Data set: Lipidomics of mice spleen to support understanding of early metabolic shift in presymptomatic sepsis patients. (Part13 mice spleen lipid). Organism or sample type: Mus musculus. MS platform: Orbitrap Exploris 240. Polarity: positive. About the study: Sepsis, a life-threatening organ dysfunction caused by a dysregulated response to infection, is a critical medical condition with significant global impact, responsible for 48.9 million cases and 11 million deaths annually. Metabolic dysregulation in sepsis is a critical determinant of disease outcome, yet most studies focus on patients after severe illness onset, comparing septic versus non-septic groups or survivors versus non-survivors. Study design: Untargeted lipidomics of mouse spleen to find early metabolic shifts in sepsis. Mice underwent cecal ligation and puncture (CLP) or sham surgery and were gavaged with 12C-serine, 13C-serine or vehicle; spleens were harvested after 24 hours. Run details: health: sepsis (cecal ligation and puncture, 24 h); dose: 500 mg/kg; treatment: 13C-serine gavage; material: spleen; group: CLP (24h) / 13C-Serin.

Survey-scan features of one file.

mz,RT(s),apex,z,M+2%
243.183,33,2.4e7,2,-
485.358,33,1.4e7,1,-
384.772,34,1.3e7,2,-
302.196,34,2.8e6,1,-
768.536,34,2.4e6,1,-
202.180,34,3.6e7,1,-
388.254,34,1.6e7,1,-
432.280,34,8.7e6,1,-
409.183,34,4.7e6,-,-
476.307,34,4.4e6,1,-
520.333,34,3.3e6,1,-
371.227,34,3.1e6,-,-
316.212,35,6.6e7,1,2
283.175,35,4.2e7,1,-
344.228,35,2.7e7,1,8
327.201,35,1.7e7,1,-
300.201,35,1.6e7,2,-
239.149,35,1.6e7,1,-
321.131,35,1.5e7,1,-
300.217,35,1.1e7,1,-
365.157,35,9.9e6,1,-
277.105,35,8.9e6,-,-
305.157,35,6.2e6,1,-
230.175,35,4.8e6,1,-
272.186,35,4.8e6,-,-
261.131,35,3.5e6,-,-
599.390,36,2.1e7,1,8
526.361,36,3.7e6,2,-
248.222,36,2.7e6,-,-
309.127,36,2.4e6,-,-
221.111,36,7.6e7,1,4
513.353,36,3.4e6,-,-
460.254,36,3.1e6,-,-
238.099,37,3.3e8,1,33
207.057,37,1.7e7,1,29
441.788,37,1.1e7,2,-
220.089,37,1.0e7,1,-
882.568,37,3.1e6,1,-
414.336,37,2.8e6,-,-
430.243,38,3.3e7,1,-
583.377,38,6.9e6,2,-
219.174,39,2.8e6,-,-
221.074,39,3.9e6,1,-
292.263,39,2.7e6,1,-
713.422,40,7.5e6,1,12
344.207,40,3.0e6,1,-
367.269,40,2.5e6,1,-
205.079,43,8.1e7,1,4
267.001,43,4.8e6,-,-
471.073,43,9.2e6,1,52
393.286,43,7.8e6,1,-
376.259,43,6.2e6,1,-
453.168,44,1.7e7,1,-
449.349,44,1.6e7,1,-
437.193,44,7.4e6,-,-
446.254,44,3.3e6,-,-
219.095,44,3.2e6,-,-
619.284,44,2.5e6,-,-
415.211,45,4.9e8,1,4
432.238,45,1.4e8,1,5
460.269,45,1.2e8,1,6
474.285,45,3.8e7,1,5
202.078,45,2.1e7,1,-
846.442,45,2.0e7,1,13
281.138,45,1.3e7,1,-
458.253,45,1.2e7,1,-
397.201,45,8.0e6,1,-
299.121,45,5.1e6,1,-
203.086,45,3.6e6,-,-
516.332,45,3.1e6,1,-
652.303,45,2.8e6,1,29
867.372,45,2.5e6,-,-
488.301,45,2.9e8,1,6
295.118,45,8.3e6,1,-
502.316,45,5.3e6,1,-
736.353,45,3.0e6,1,26
223.064,46,3.6e6,-,-
250.119,47,1.8e7,1,-
390.219,49,6.6e6,1,3
288.253,51,3.4e6,1,-
245.111,52,8.0e6,1,4
470.290,52,3.1e6,1,-
223.064,53,3.9e6,-,-
506.267,54,4.3e6,1,33
266.150,54,3.5e6,1,-
433.178,54,3.3e6,1,31
210.087,54,3.2e6,1,-
288.253,56,4.9e6,1,-
568.340,60,9.7e6,1,8
790.552,62,2.6e6,1,13
746.526,62,4.3e6,1,10
526.293,62,4.1e6,1,7
544.340,63,3.9e7,1,7
702.500,63,6.0e6,1,11
297.082,64,3.2e7,-,-
223.064,64,2.2e7,-,-
389.112,64,1.7e7,1,20
371.101,64,9.8e6,1,17
658.474,64,8.0e6,1,8
411.094,64,6.0e6,1,20
299.078,64,4.3e6,1,4
225.043,64,3.5e6,-,-
542.426,64,2.6e6,1,7
520.340,65,2.9e7,1,6
299.062,65,1.4e7,-,-
614.448,65,8.5e6,1,7
298.082,65,7.1e6,-,-
434.170,65,5.7e6,1,20
427.068,65,4.6e6,1,27
281.051,65,3.9e6,-,-
224.063,65,2.9e6,1,-
300.061,65,2.9e6,-,-
554.288,65,2.5e6,1,5
498.400,65,2.4e6,1,-
502.293,66,5.7e6,1,7
448.342,66,3.4e6,1,-
570.421,66,7.5e6,1,7
526.395,68,5.2e6,1,5
530.288,68,4.1e6,1,6
482.369,69,2.5e6,1,-
546.356,71,2.4e6,1,7
282.279,74,3.3e6,1,6
330.337,78,9.7e6,1,3
572.371,78,2.7e6,1,9
400.342,79,1.8e7,1,3
522.355,80,9.9e6,1,6
496.340,81,5.4e7,1,6
317.247,82,4.8e6,1,3
556.442,82,2.8e6,1,7
426.358,84,5.8e6,1,-
512.416,84,3.3e6,1,-
529.399,85,1.9e7,1,5
454.293,85,3.3e6,1,-
463.130,85,1.5e8,1,26
371.101,85,7.4e7,1,20
297.082,85,6.5e7,-,-
223.064,85,5.9e7,-,-
445.120,85,5.2e7,1,25
508.188,85,3.8e7,1,27
480.157,85,3.1e7,1,24
299.062,85,2.8e7,-,-
298.082,85,1.4e7,-,-
485.112,85,1.3e7,1,27
501.086,85,1.2e7,1,36
355.070,85,1.0e7,1,14
299.078,85,8.2e6,1,-
281.051,85,8.0e6,-,-
225.043,85,7.3e6,-,-
224.062,85,7.2e6,1,4
202.078,85,6.1e6,1,-
225.060,85,6.1e6,-,-
522.204,85,6.0e6,1,30
300.061,85,5.7e6,-,-
301.058,85,3.2e6,1,-
429.089,85,3.0e6,1,18
604.363,86,1.2e7,1,10
468.389,86,3.7e6,1,-
467.125,86,3.5e6,1,-
548.301,86,3.3e6,1,10
531.274,87,6.8e6,1,8
424.363,88,3.7e6,1,-
363.311,91,2.4e6,1,3
382.368,109,3.2e6,1,4
358.368,110,1.6e7,1,3
428.373,113,5.4e6,1,4
524.371,115,2.6e7,1,6
559.131,120,1.0e7,1,30
298.347,120,6.4e6,1,-
554.176,120,4.1e8,1,34
371.101,120,3.5e8,1,18
537.149,120,1.0e8,1,32
582.207,120,5.2e7,1,35
519.139,120,3.7e7,1,29
355.070,120,2.8e7,1,16
223.064,120,1.6e7,-,-
575.105,120,1.2e7,1,41
596.223,120,1.0e7,-,-
597.224,120,6.5e6,1,23
445.120,120,5.3e6,1,25
315.093,120,5.2e6,1,-
297.082,120,4.9e6,1,12
299.062,120,4.4e6,1,16
375.095,120,4.0e6,1,-
225.043,120,3.7e6,-,-
281.052,120,2.5e6,-,-
202.078,121,1.3e7,1,-
482.324,121,8.6e6,1,-
568.192,122,2.7e6,1,30
284.331,124,9.4e6,1,-
353.266,130,1.1e7,1,2
745.513,130,9.0e6,1,11
515.396,130,5.3e6,2,-
415.237,130,4.7e6,1,3
707.503,130,2.9e6,1,16
713.511,130,2.7e6,1,10
686.574,131,1.3e7,1,11
685.578,131,3.2e6,-,-
313.274,131,2.5e6,1,-
691.530,132,1.1e7,1,-
690.533,132,2.5e6,-,-
371.101,134,2.3e7,1,18
355.070,134,3.4e6,1,15
440.410,135,9.0e7,1,5
429.088,175,2.6e6,1,-
371.101,176,8.4e7,1,17
223.064,176,5.9e7,-,-
611.168,176,4.6e7,1,37
594.158,176,1.4e7,1,28
670.242,176,1.2e7,1,43
649.124,176,1.1e7,1,56
389.112,176,7.1e6,1,18
224.062,176,6.8e6,1,-
241.074,176,3.5e6,-,-
643.210,176,2.4e6,1,-
628.195,176,8.6e8,1,42
656.226,176,5.3e7,1,43
202.078,176,2.9e7,-,-
445.120,176,2.5e7,1,24
593.158,176,2.0e7,-,-
355.070,176,1.4e7,1,15
633.150,176,6.5e6,1,43
225.061,176,6.3e6,-,-
203.086,176,5.2e6,-,-
225.043,176,3.7e6,-,-
642.209,176,3.6e6,-,-
684.258,176,3.4e6,-,-
685.258,176,2.6e6,1,-
299.062,177,3.0e6,-,-
297.083,177,2.4e6,-,-
747.592,182,3.8e6,1,11
588.418,182,2.4e6,1,10
381.298,189,3.8e7,1,3
742.637,189,1.5e7,1,12
747.592,189,1.2e7,1,10
801.576,189,9.6e6,1,13
557.443,189,7.0e6,2,-
739.606,189,6.8e6,1,-
443.268,189,4.0e6,1,4
763.565,189,3.2e6,1,18
359.316,189,2.9e6,1,6
769.574,189,2.8e6,1,13
746.595,189,2.7e6,-,-
341.305,189,2.7e6,1,-
736.597,189,2.7e6,2,-
741.640,190,3.2e6,-,-
614.143,192,4.7e6,1,43
445.120,194,4.0e7,1,25
522.204,194,3.3e7,1,28
550.235,194,3.0e6,1,26
554.176,196,7.1e6,1,32
519.139,196,4.5e6,1,30
468.441,197,4.9e7,1,5
371.316,200,2.9e7,1,3
393.298,200,1.1e7,1,3
444.405,200,5.4e6,1,4
259.190,200,4.7e6,1,2
409.271,200,2.6e6,1,7
430.389,200,2.5e6,1,5
416.373,201,5.3e6,1,4
371.101,206,8.6e6,1,19
478.178,206,7.3e6,1,26
723.588,207,5.9e6,1,13
362.298,207,5.5e6,2,-
630.172,208,4.9e6,1,44
658.204,208,2.4e6,1,43
546.407,214,2.6e6,1,7
538.145,214,2.9e7,1,34
521.118,214,2.3e7,1,33
723.588,218,4.0e6,1,12
532.391,222,2.7e7,1,7
459.302,222,7.8e6,1,6
476.329,222,7.7e6,1,5
504.360,222,7.0e6,1,6
518.376,222,3.3e6,1,7
540.426,223,1.6e7,1,-
758.276,224,2.0e7,1,51
299.061,224,4.0e6,-,-
702.214,225,1.4e9,1,52
730.245,225,4.4e7,1,56
202.078,225,2.6e7,1,-
445.120,225,2.1e7,1,25
667.177,225,1.9e7,-,-
685.187,225,1.7e7,1,54
371.101,225,1.6e7,1,15
668.177,225,1.3e7,-,-
744.262,225,1.2e7,-,-
223.064,225,9.9e6,-,-
745.263,225,9.8e6,-,-
315.093,225,9.2e6,1,11
746.259,225,8.7e6,1,21
707.168,225,7.5e6,1,49
355.070,225,6.0e6,1,-
297.082,225,5.6e6,-,-
203.086,225,4.9e6,-,-
429.089,225,4.2e6,-,-
463.131,225,3.8e6,1,-
716.229,225,3.2e6,1,38
359.028,225,3.2e6,-,-
225.043,225,2.9e6,-,-
729.224,225,2.6e6,-,-
723.142,226,1.2e7,1,65
669.175,226,9.5e6,1,18
595.156,226,5.5e6,-,-
430.089,226,2.4e6,-,-
593.158,226,9.9e6,-,-
594.158,226,6.3e6,-,-
628.194,226,5.8e6,1,40
572.422,231,3.5e6,1,8
338.342,236,1.9e7,1,3
675.676,236,1.3e7,1,12
340.394,236,2.7e6,1,3
688.162,237,3.6e6,1,44
470.420,246,4.2e6,1,6
667.176,247,6.6e6,1,45
338.342,247,3.0e6,1,3
596.223,249,9.9e7,1,36
519.139,249,1.4e7,1,31
624.254,250,3.8e6,1,34
503.887,251,3.2e6,2,-
762.180,261,1.7e7,1,58
790.212,264,2.7e6,1,56
552.197,268,2.4e7,1,33
371.101,268,4.8e6,1,17
801.552,270,7.2e6,1,15
822.482,270,4.9e6,1,20
829.584,271,2.9e6,1,17
376.313,273,2.6e6,2,-
612.163,274,5.5e7,1,41
751.619,274,3.1e6,1,15
595.137,274,2.9e6,1,38
554.442,276,5.1e6,1,9
552.197,284,7.1e6,1,28
804.264,286,4.8e7,1,58
832.295,286,2.5e7,1,67
741.195,286,1.5e7,1,68
818.281,286,1.1e7,-,-
355.070,286,6.4e6,1,-
445.120,286,4.8e6,1,32
777.160,286,4.0e6,-,-
299.062,286,4.0e6,-,-
777.307,286,3.6e6,-,-
359.028,286,3.1e6,-,-
790.248,286,2.9e6,1,61
776.232,286,1.2e9,1,61
819.283,286,1.1e7,1,30
797.161,286,1.1e7,1,83
203.086,286,6.8e6,-,-
371.101,286,5.9e6,1,22
781.186,286,5.2e6,1,70
803.244,286,2.9e6,-,-
202.078,287,2.4e7,1,-
726.530,289,9.0e6,1,15
670.468,289,7.5e6,1,14
762.180,296,3.1e7,1,58
568.457,301,8.7e6,1,9
686.182,316,3.2e6,1,50
783.110,318,2.4e6,1,58
762.180,319,2.4e7,1,57
790.212,319,6.3e6,1,55
804.226,319,2.7e6,1,62
854.569,323,1.0e7,1,17
912.197,325,2.6e6,1,72
670.242,326,1.2e8,1,45
698.274,326,3.7e6,1,46
593.157,326,3.6e6,1,40
790.212,333,2.5e6,1,56
762.180,334,5.3e6,1,57
912.197,340,2.6e6,1,72
830.569,345,1.0e7,1,17
780.554,345,7.7e6,1,15
686.182,345,3.6e7,1,51
730.538,345,5.0e6,1,12
742.245,345,3.7e6,1,51
836.199,347,2.4e6,1,70
912.197,351,4.7e6,1,84
626.215,353,3.5e7,1,43
762.180,359,4.8e6,1,57
756.554,359,9.1e6,1,13
702.214,366,4.5e6,1,50
806.569,366,4.3e7,1,17
780.554,366,4.5e6,1,14
788.522,366,3.4e6,1,19
877.262,368,2.5e6,-,-
202.078,370,1.5e7,1,-
815.214,370,5.9e6,1,94
355.070,370,4.6e6,1,21
203.086,370,3.3e6,-,-
850.251,370,8.3e8,1,69
878.282,370,4.0e7,1,62
906.314,370,2.6e7,1,75
892.299,370,1.0e7,1,68
852.166,370,3.3e6,1,-
299.062,370,2.9e6,1,-
871.180,371,8.3e6,1,74
359.028,371,2.4e6,-,-
626.216,376,4.9e6,1,42
702.214,379,2.2e7,1,49
730.245,379,6.0e6,1,50
685.187,379,5.5e6,1,51
595.137,379,4.8e6,1,39
